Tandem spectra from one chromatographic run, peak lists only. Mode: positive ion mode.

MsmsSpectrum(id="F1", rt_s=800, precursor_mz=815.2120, mz_array=[147.0670,167.0567,239.0965,299.0621,300.0670,355.0705,356.0747,357.0720,429.0871,503.1053], intensity_array=[176,340,323,550,208,999,614,368,188,176])

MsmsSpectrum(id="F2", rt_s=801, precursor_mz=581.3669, mz_array=[80.9489,118.0002,183.0955,190.9015,206.9195,265.9083,579.1934,579.3535,579.5529,581.3671], intensity_array=[42,27,27,114,28,26,27,70,29,999])

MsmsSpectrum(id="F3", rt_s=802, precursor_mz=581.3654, mz_array=[80.9495,122.1023,140.0712,142.0555,190.9027,258.9003,259.1179,394.9916,579.5623,581.3657], intensity_array=[41,31,34,31,42,43,29,34,48,999])

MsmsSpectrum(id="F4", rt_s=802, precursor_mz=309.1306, mz_array=[80.9470,114.0991,137.0578,149.0223,167.1591,173.1880,221.0939,247.8762,253.2190,309.1311], intensity_array=[187,102,81,79,93,77,72,79,75,999])

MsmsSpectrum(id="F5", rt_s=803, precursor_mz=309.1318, mz_array=[80.9409,90.9751,117.0954,142.0846,142.9528,251.2703,298.9062,307.1452,307.2173,309.1276], intensity_array=[171,105,128,117,111,122,122,154,131,999])

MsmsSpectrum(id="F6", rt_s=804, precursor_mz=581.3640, mz_array=[162.9062,190.9038,198.1832,244.9765,309.3255,413.2360,421.0947,449.8054,579.5985,581.3669], intensity_array=[36,104,28,30,40,41,31,33,32,999])

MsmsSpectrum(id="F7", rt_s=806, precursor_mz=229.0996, mz_array=[97.1021,108.0438,118.9555,121.0657,135.9626,163.9641,171.1166,188.0900,197.0904,229.1004], intensity_array=[912,787,612,462,974,999,512,637,637,924])

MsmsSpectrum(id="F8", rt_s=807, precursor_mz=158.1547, mz_array=[88.9904,90.9773,98.0370,101.0735,102.0925,114.9744,115.9649,116.9736,130.9551,158.1551], intensity_array=[37,63,29,38,127,30,77,59,41,999])

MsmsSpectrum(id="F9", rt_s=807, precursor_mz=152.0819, mz_array=[75.9875,82.9632,94.9032,101.9595,118.9691,125.0848,133.9322,135.0258,150.1141,152.0829], intensity_array=[108,35,67,130,169,65,87,35,74,999])

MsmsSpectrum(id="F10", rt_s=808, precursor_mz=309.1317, mz_array=[104.0081,109.0635,117.0892,122.0133,135.0819,163.0736,231.0886,270.1349,293.2162,309.1306], intensity_array=[91,97,107,91,138,128,104,94,97,999])

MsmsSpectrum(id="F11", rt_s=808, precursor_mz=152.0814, mz_array=[92.8977,96.0470,109.0798,118.9727,119.9723,124.0923,133.9742,135.0577,135.0919,152.0831], intensity_array=[96,116,116,189,144,243,102,158,102,999])

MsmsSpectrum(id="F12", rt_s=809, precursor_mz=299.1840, mz_array=[113.0607,153.9781,166.0595,188.9928,189.0813,200.0421,265.1224,271.2397,281.2113,299.1836], intensity_array=[48,47,52,52,55,52,58,50,51,999])

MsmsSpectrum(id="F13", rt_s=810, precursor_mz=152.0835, mz_array=[110.0484,111.0566,111.0904,118.9731,123.0835,124.0876,128.9630,132.9650,141.9742,152.0843], intensity_array=[62,73,83,137,112,66,102,81,73,999])

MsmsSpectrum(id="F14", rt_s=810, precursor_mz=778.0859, mz_array=[223.0629,243.9438,245.9364,317.9379,371.1023,373.1006,693.9919,694.9924,736.0438,737.0406], intensity_array=[101,82,111,71,82,121,999,71,490,92])

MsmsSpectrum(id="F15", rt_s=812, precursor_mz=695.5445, mz_array=[123.0396,190.8963,191.9073,216.0010,239.9914,308.0727,384.7368,437.1904,466.8246,695.5482], intensity_array=[148,278,141,144,158,148,209,244,165,999])

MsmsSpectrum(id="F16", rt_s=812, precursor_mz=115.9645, mz_array=[114.9083,114.9559,115.9642,116.0420,116.0709,116.1073], intensity_array=[133,212,999,86,580,678])

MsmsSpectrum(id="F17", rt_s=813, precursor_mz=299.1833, mz_array=[80.9503,148.0757,163.0288,163.1145,222.7802,245.0739,257.1233,257.8999,258.1209,299.1840], intensity_array=[55,48,42,41,42,41,47,42,43,999])

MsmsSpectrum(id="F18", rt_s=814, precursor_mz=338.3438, mz_array=[83.0871,85.0651,90.9731,97.0999,109.0689,128.9289,135.1174,184.1598,216.1538,338.3439], intensity_array=[175,185,171,194,194,180,189,189,194,999])

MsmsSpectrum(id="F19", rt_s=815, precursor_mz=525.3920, mz_array=[190.8989,193.0717,208.9209,263.0519,283.0585,522.6047,523.2363,523.2831,523.3297,525.3930], intensity_array=[117,62,168,70,70,59,190,65,90,999])

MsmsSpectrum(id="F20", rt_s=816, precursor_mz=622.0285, mz_array=[190.9035,248.9172,351.9642,413.9746,415.9696,475.9760,477.9939,540.0057,620.4343,622.0302], intensity_array=[43,22,24,30,30,24,35,73,24,999])

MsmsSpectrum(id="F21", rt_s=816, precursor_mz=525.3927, mz_array=[87.9783,111.0843,114.0568,139.0767,190.9017,208.9152,421.4078,522.3004,523.2311,525.3937], intensity_array=[53,54,51,67,208,61,48,60,48,999])

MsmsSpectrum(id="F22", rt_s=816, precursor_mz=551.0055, mz_array=[123.0837,214.0800,265.0211,268.3113,299.3443,378.2530,527.9908,536.9976,537.9946,548.3743], intensity_array=[202,219,219,206,252,264,425,999,215,268])

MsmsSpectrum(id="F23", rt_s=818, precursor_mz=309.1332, mz_array=[80.9305,82.9437,140.9596,140.9812,176.9713,190.9056,196.9922,227.0969,305.0009,309.1353], intensity_array=[108,189,121,150,140,114,144,111,118,999])

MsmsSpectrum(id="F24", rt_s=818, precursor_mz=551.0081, mz_array=[115.9634,117.9592,298.3364,510.0104,527.9881,536.9922,537.5068,538.0015,538.4929,539.5181], intensity_array=[251,405,211,230,416,999,251,412,427,255])

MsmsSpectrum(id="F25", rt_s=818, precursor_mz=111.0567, mz_array=[78.9976,88.0031,89.0015,97.0109,98.0051,100.0158,106.0151,107.0120,109.0186,111.0572], intensity_array=[210,422,140,999,225,185,422,212,445,465])

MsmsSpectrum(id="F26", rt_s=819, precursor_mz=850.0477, mz_array=[175.9887,227.9259,246.9176,299.9240,429.0862,543.9719,675.9891,808.0004,809.0037,810.0201], intensity_array=[47,52,70,60,44,43,51,999,225,50])

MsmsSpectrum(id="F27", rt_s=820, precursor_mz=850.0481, mz_array=[245.9373,299.9328,319.9314,355.0765,655.9770,675.9832,808.0020,809.0032,810.0005,850.0465], intensity_array=[30,40,27,47,27,42,999,254,44,196])

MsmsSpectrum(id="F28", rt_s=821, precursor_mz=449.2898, mz_array=[80.9501,99.0807,175.0036,180.0495,225.0427,227.0291,365.9738,403.9893,447.0760,449.2865], intensity_array=[181,155,150,172,155,195,155,164,164,999])

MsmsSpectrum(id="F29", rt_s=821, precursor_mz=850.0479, mz_array=[245.9390,259.9427,339.9362,359.9523,371.0980,411.9431,675.9782,808.0020,809.0043,850.0493], intensity_array=[45,28,36,27,26,28,60,999,186,211])

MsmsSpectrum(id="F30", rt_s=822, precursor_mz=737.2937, mz_array=[204.0169,233.0712,322.1224,382.2312,569.3828,569.5325,570.3875,571.3796,693.9912,694.6895], intensity_array=[53,52,58,50,999,57,423,102,67,70])

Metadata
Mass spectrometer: maXis 4G
Run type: blank
Study: Nobel twin study blood plasma
Tags: blood, serum, twins, NAFLD, Cirrhosis
